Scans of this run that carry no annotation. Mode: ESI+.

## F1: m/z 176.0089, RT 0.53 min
M/Z                  RelativeIntensity
-----------------------------------------
77.001               0.05
77.987               0.06
78.984               0.02
80.012               0.03
85.948               0.03
86.004               0.13
86.994               0.07
87.996               0.05
95.009               1.00
95.080               0.07
95.999               0.09
98.957               0.02
103.984              0.02
104.015              0.49
106.998              0.06
108.996              0.03
116.006              0.42
125.009              0.18
146.005              0.13

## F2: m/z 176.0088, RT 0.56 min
M/Z                  RelativeIntensity
-----------------------------------------
76.983               0.03
76.997               0.05
77.987               0.08
78.994               0.04
79.020               0.02
85.937               0.03
86.001               0.14
86.993               0.04
87.998               0.06
90.987               0.03
93.981               0.04
95.009               1.00
95.999               0.11
99.004               0.05
99.058               0.03
103.980              0.04
104.014              0.26
107.991              0.03
116.006              0.57
116.998              0.03
125.008              0.13
146.007              0.15

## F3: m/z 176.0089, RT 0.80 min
M/Z                  RelativeIntensity
-----------------------------------------
76.996               0.10
77.987               0.04
85.996               0.07
86.989               0.06
87.007               0.03
91.975               0.03
94.940               0.03
95.009               1.00
95.974               0.04
96.007               0.10
100.964              0.03
104.013              0.36
104.114              0.02
113.021              0.03
116.005              0.38
116.110              0.04
118.000              0.07
120.964              0.03
125.010              0.12
146.007              0.06
147.003              0.03

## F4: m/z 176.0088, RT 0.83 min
M/Z                  RelativeIntensity
-----------------------------------------
74.964               0.05
76.992               0.03
77.988               0.03
78.026               0.03
79.019               0.03
86.004               0.14
86.993               0.16
95.009               1.00
96.001               0.16
104.014              0.47
107.001              0.02
108.003              0.07
115.945              0.03
116.006              0.26
116.111              0.04
116.143              0.03
116.994              0.04
119.036              0.03
125.010              0.10
147.008              0.03

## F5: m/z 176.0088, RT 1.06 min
M/Z                  RelativeIntensity
-----------------------------------------
76.999               0.04
78.001               0.04
86.001               0.18
89.927               0.04
95.009               1.00
95.051               0.06
95.096               0.05
95.126               0.03
96.005               0.16
100.940              0.03
100.976              0.04
104.014              0.47
106.999              0.09
107.988              0.04
116.005              0.17
120.959              0.03
125.010              0.22
147.005              0.03

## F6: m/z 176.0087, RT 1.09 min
M/Z                  RelativeIntensity
-----------------------------------------
77.986               0.03
85.961               0.05
86.000               0.19
86.098               0.06
86.992               0.19
90.000               0.03
95.009               1.00
96.001               0.06
97.004               0.05
97.987               0.05
104.012              0.34
105.011              0.03
106.016              0.04
106.990              0.05
109.067              0.02
112.132              0.05
113.021              0.03
116.005              0.25
118.023              0.03
118.986              0.04
125.010              0.24
136.949              0.02
146.003              0.03

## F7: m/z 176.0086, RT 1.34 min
M/Z                  RelativeIntensity
-----------------------------------------
72.992               0.04
76.997               0.16
77.988               0.03
86.004               0.15
86.991               0.03
87.928               0.03
88.879               0.04
95.009               1.00
95.999               0.13
104.014              0.51
107.986              0.03
109.983              0.06
116.005              0.26
125.010              0.16
130.155              0.05
146.005              0.08
155.010              0.03

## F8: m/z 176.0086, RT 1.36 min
M/Z                  RelativeIntensity
-----------------------------------------
77.988               0.09
86.004               0.56
86.993               0.13
87.997               0.03
95.009               1.00
95.053               0.04
95.098               0.04
96.003               0.13
96.041               0.03
104.013              0.51
105.006              0.04
105.020              0.07
108.000              0.09
114.086              0.02
116.006              0.24
118.000              0.05
120.961              0.05
125.007              0.09
145.999              0.04
155.941              0.04

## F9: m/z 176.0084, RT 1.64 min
M/Z                  RelativeIntensity
-----------------------------------------
77.987               0.04
79.021               0.04
86.003               0.59
86.052               0.06
86.977               0.03
86.996               0.10
95.008               1.00
96.004               0.29
100.983              0.06
103.853              0.03
104.011              0.65
105.014              0.10
108.993              0.04
109.024              0.04
109.987              0.05
113.134              0.05
116.001              0.07
116.106              0.05
117.997              0.04
118.994              0.04
119.918              0.06
120.964              0.03
125.010              0.19
134.972              0.03
138.966              0.03
146.007              0.05

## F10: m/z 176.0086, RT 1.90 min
M/Z                  RelativeIntensity
-----------------------------------------
77.973               0.03
86.003               0.20
86.995               0.09
88.992               0.04
94.942               0.02
95.009               1.00
95.998               0.05
97.000               0.04
104.014              0.51
104.038              0.03
105.015              0.06
106.998              0.06
108.995              0.04
113.022              0.04
116.005              0.13
116.123              0.04
125.009              0.09
137.005              0.06
138.000              0.03
146.008              0.07

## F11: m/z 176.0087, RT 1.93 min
M/Z                  RelativeIntensity
-----------------------------------------
72.991               0.03
77.003               0.14
77.982               0.03
86.004               0.06
86.994               0.16
87.994               0.03
95.010               1.00
95.123               0.03
96.000               0.08
96.118               0.03
97.014               0.04
98.985               0.03
99.009               0.04
102.951              0.04
104.013              0.38
107.002              0.03
116.008              0.09
125.010              0.09
136.964              0.02

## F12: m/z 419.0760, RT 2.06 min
M/Z                  RelativeIntensity
-----------------------------------------
73.026               0.07
79.025               0.06
115.037              0.04
152.990              0.02
170.071              0.03
190.022              0.04
196.005              0.03
238.026              0.04
240.000              0.05
247.032              0.03
249.000              0.02
250.034              0.02
253.072              0.03
276.999              0.02
277.036              0.14
281.034              0.02
287.067              0.12
303.018              0.02
305.033              0.02
307.046              0.03
343.015              0.14
344.013              0.04
345.043              0.03
349.025              0.02
358.924              0.02
361.025              0.49
361.367              0.04
362.026              0.18
363.050              0.05
379.032              1.00
380.037              0.20
381.040              0.02
397.054              0.04
402.045              0.05
403.024              0.06

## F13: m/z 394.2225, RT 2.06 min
M/Z                  RelativeIntensity
-----------------------------------------
100.076              0.18
105.111              0.17
110.134              0.06
133.100              0.03
136.114              0.07
140.069              0.04
142.085              1.00
143.091              0.07
145.094              0.03
150.126              0.05
158.098              0.03
159.117              0.04
163.079              0.05
166.086              0.05
172.114              0.04
177.054              0.05
187.108              0.05
189.051              0.04
197.004              0.05
205.039              0.03
215.016              0.05
232.129              0.03
257.017              0.05
278.149              0.03
316.166              0.07
316.198              0.08
317.095              0.06
317.196              0.03
318.087              0.03
332.210              0.04
334.201              0.31
337.203              0.06
376.207              0.20
377.213              0.14
394.220              0.69

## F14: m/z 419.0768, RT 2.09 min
M/Z                  RelativeIntensity
-----------------------------------------
79.019               0.04
81.016               0.04
112.982              0.03
116.970              0.03
128.978              0.04
145.983              0.03
149.095              0.03
154.979              0.03
164.998              0.03
193.085              0.03
221.020              0.04
230.019              0.04
250.024              0.03
267.231              0.03
277.042              0.11
287.053              0.08
288.029              0.02
288.055              0.05
322.040              0.02
326.007              0.02
343.001              0.03
343.231              0.02
344.008              0.03
360.978              0.05
361.024              0.42
362.024              0.11
363.036              0.04
378.152              0.03
379.033              1.00
379.796              0.03
380.038              0.16
382.057              0.02
402.060              0.03
403.019              0.03

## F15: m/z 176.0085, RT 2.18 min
M/Z                  RelativeIntensity
-----------------------------------------
77.000               0.07
77.988               0.03
86.005               0.15
86.084               0.03
86.994               0.11
88.001               0.03
90.044               0.03
90.978               0.02
95.010               1.00
95.108               0.02
96.003               0.07
103.971              0.03
104.015              0.67
105.007              0.03
107.002              0.05
116.006              0.10
117.004              0.03
119.996              0.04
125.010              0.18
126.008              0.03
146.008              0.06
147.007              0.03
171.004              0.03

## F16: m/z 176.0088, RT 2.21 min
M/Z                  RelativeIntensity
-----------------------------------------
76.999               0.03
77.987               0.03
78.991               0.03
79.021               0.02
86.003               0.35
86.998               0.06
92.987               0.03
95.009               1.00
96.001               0.10
96.995               0.04
99.004               0.03
100.980              0.04
103.957              0.04
104.012              0.46
108.005              0.08
109.984              0.06
116.004              0.21
117.001              0.03
118.000              0.03
125.010              0.04
136.999              0.03
146.008              0.07

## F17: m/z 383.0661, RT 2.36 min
M/Z                  RelativeIntensity
-----------------------------------------
79.019               0.63
97.028               0.32
165.054              0.36
170.997              0.46
186.960              0.69
197.009              0.43
199.044              0.33
204.010              0.49
204.098              0.38
206.111              0.36
222.944              0.39
230.974              1.00
231.981              0.29
241.152              0.32
242.031              0.60
245.045              0.49
248.998              0.83
266.030              0.75
272.977              0.67
296.213              0.27
301.036              0.54
311.052              0.43
316.063              0.35
317.033              0.33
331.094              0.59
332.089              0.37
346.994              0.33
347.022              0.47
365.011              0.70
372.031              0.59
374.971              0.30
374.999              0.35
375.994              0.35

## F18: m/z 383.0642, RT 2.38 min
M/Z                  RelativeIntensity
-----------------------------------------
79.022               0.83
80.020               0.26
81.035               1.00
85.028               0.40
121.074              0.22
124.050              0.20
127.037              0.26
143.002              0.28
147.079              0.21
148.050              0.23
149.068              0.45
153.075              0.23
157.066              0.26
162.063              0.21
183.013              0.30
209.008              0.19
209.940              0.24
213.041              0.36
213.999              0.38
214.030              0.41
219.062              0.19
223.957              0.21
232.036              0.24
235.020              0.31
242.073              0.35
258.971              0.29
315.085              0.19
316.053              0.93
318.051              0.22
331.089              0.23
364.977              0.21
368.981              0.18
371.943              0.30
372.018              0.20
376.006              0.24

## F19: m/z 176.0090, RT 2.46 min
M/Z                  RelativeIntensity
-----------------------------------------
76.997               0.13
77.988               0.02
78.992               0.03
86.005               0.20
87.004               0.04
87.999               0.03
95.009               1.00
95.091               0.03
95.999               0.17
104.014              0.49
105.007              0.03
107.003              0.06
109.987              0.04
116.005              0.19
116.100              0.03
118.996              0.02
119.916              0.03
125.008              0.02
146.009              0.03

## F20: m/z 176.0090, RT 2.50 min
M/Z                  RelativeIntensity
-----------------------------------------
72.991               0.03
77.984               0.02
80.014               0.04
86.003               0.29
95.009               1.00
95.042               0.03
96.004               0.10
96.977               0.03
97.003               0.03
100.981              0.02
104.013              0.45
107.001              0.03
116.005              0.28
116.107              0.04
129.007              0.02
136.954              0.02
137.001              0.02
146.004              0.07
147.004              0.03

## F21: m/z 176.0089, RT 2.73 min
M/Z                  RelativeIntensity
-----------------------------------------
76.999               0.06
77.080               0.03
77.986               0.02
86.002               0.34
86.992               0.08
95.009               1.00
95.119               0.02
95.908               0.02
95.997               0.06
97.999               0.05
104.015              0.39
105.007              0.02
107.000              0.06
108.996              0.02
109.985              0.02
116.006              0.24
125.011              0.13
137.079              0.02
146.005              0.02

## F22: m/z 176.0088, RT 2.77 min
M/Z                  RelativeIntensity
-----------------------------------------
76.999               0.04
86.004               0.05
86.995               0.04
95.009               1.00
95.997               0.07
99.006               0.03
104.014              0.27
105.013              0.02
106.988              0.04
116.010              0.12
125.011              0.07
126.009              0.04
137.004              0.08
146.010              0.07

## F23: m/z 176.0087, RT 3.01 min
M/Z                  RelativeIntensity
-----------------------------------------
69.981               0.03
77.001               0.04
79.023               0.02
86.003               0.32
86.993               0.06
95.009               1.00
96.001               0.19
102.953              0.07
104.015              0.50
105.012              0.03
109.987              0.03
116.006              0.41
116.134              0.03
116.994              0.03
118.948              0.02
125.010              0.09
126.008              0.03
156.985              0.06

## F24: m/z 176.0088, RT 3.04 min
M/Z                  RelativeIntensity
-----------------------------------------
77.989               0.05
86.003               0.25
86.993               0.13
87.929               0.05
88.993               0.02
95.009               1.00
95.126               0.04
96.009               0.08
101.001              0.03
102.086              0.02
103.992              0.09
104.014              0.90
105.011              0.04
109.990              0.09
113.017              0.05
116.004              0.38
116.995              0.07
125.003              0.08
130.023              0.05
156.975              0.03

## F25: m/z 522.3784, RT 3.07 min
M/Z                  RelativeIntensity
-----------------------------------------
93.069               0.04
105.069              0.08
107.085              0.09
109.099              0.05
111.080              0.04
119.085              0.27
121.101              0.11
131.087              0.04
133.098              0.08
135.115              0.07
145.100              0.31
146.103              0.07
147.116              0.16
149.094              0.10
159.117              0.06
161.131              0.07
163.111              0.29
173.129              0.07
177.128              0.05
187.147              0.12
189.163              0.28
191.105              0.18
191.141              0.04
199.151              0.04
205.158              0.21
215.143              0.04
233.154              0.05
355.263              0.04
379.260              0.17
380.264              0.06
397.273              1.00
398.279              0.16
469.331              0.51
470.337              0.10
487.342              0.26
488.349              0.07

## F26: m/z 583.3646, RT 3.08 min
M/Z                  RelativeIntensity
-----------------------------------------
93.069               0.05
107.086              0.13
119.087              0.13
123.118              0.05
133.097              0.05
135.086              0.06
135.117              0.12
137.099              0.03
145.099              0.25
146.102              0.04
149.129              0.07
150.100              0.04
161.095              0.14
161.131              0.10
163.110              0.18
164.116              0.05
171.121              0.04
185.128              0.05
187.147              0.30
189.163              0.18
191.106              0.22
205.157              0.10
235.159              0.05
245.155              0.06
285.182              0.06
293.228              0.04
355.261              0.07
379.261              0.22
380.263              0.07
397.273              1.00
398.271              0.09
407.268              0.04
451.310              0.06
469.332              0.52
470.335              0.13
487.338              0.30

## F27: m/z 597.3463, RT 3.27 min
M/Z                  RelativeIntensity
-----------------------------------------
79.020               0.26
107.084              0.23
121.101              0.15
133.101              0.36
135.116              0.17
143.085              0.11
147.117              0.26
155.080              0.13
157.101              0.24
159.117              0.12
163.113              0.15
173.096              0.11
175.107              0.13
185.129              0.17
197.134              0.15
207.130              0.17
209.132              0.11
235.166              0.13
323.239              0.12
365.238              0.19
367.229              0.16
369.246              0.13
385.238              0.45
393.246              0.14
399.250              0.29
411.248              0.52
412.239              0.11
429.262              1.00
430.266              0.22
441.308              0.10
447.272              0.12
465.300              0.11
483.309              0.16
484.315              0.11
501.315              0.26
502.325              0.11

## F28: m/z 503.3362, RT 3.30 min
M/Z                  RelativeIntensity
-----------------------------------------
81.070               0.14
83.049               0.19
105.072              0.14
117.071              0.15
125.091              0.11
133.079              0.12
145.108              0.10
147.115              0.14
149.093              0.13
159.117              0.26
161.093              0.13
165.127              0.10
173.129              0.19
175.118              0.11
182.109              0.10
199.114              0.21
199.145              0.17
205.156              0.23
218.157              0.14
227.102              0.13
230.193              0.10
233.157              0.18
258.204              0.12
265.174              0.11
278.058              0.10
345.238              1.00
346.247              0.37
359.269              0.10
395.259              0.26
405.307              0.12
421.325              0.11
449.277              0.11
454.798              0.18
466.303              0.16
467.319              0.11
468.323              0.10

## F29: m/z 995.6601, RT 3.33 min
M/Z                  RelativeIntensity
-----------------------------------------
399.289              0.03
489.352              0.03
506.315              0.04
506.816              0.05
507.320              0.12
507.823              0.09
508.330              0.05
509.321              1.00
510.325              0.23
511.335              0.16
512.342              0.02
750.485              0.02
750.991              0.03
751.489              0.04
751.995              0.03

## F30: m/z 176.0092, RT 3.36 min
M/Z                  RelativeIntensity
-----------------------------------------
76.890               0.03
76.997               0.10
77.987               0.04
86.003               0.28
87.991               0.03
95.009               1.00
95.998               0.06
104.014              0.26
105.012              0.03
116.006              0.08
116.994              0.03
117.009              0.04
125.009              0.03
146.007              0.13

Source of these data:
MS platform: Maxis II HD Bruker q-TOF
Preparation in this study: Pooled pure compounds per plate column, analysed by LC-ESI-MS/MS on a Maxis II HD Bruker q-TOF in positive mode with one LC method.
Run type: standard
Data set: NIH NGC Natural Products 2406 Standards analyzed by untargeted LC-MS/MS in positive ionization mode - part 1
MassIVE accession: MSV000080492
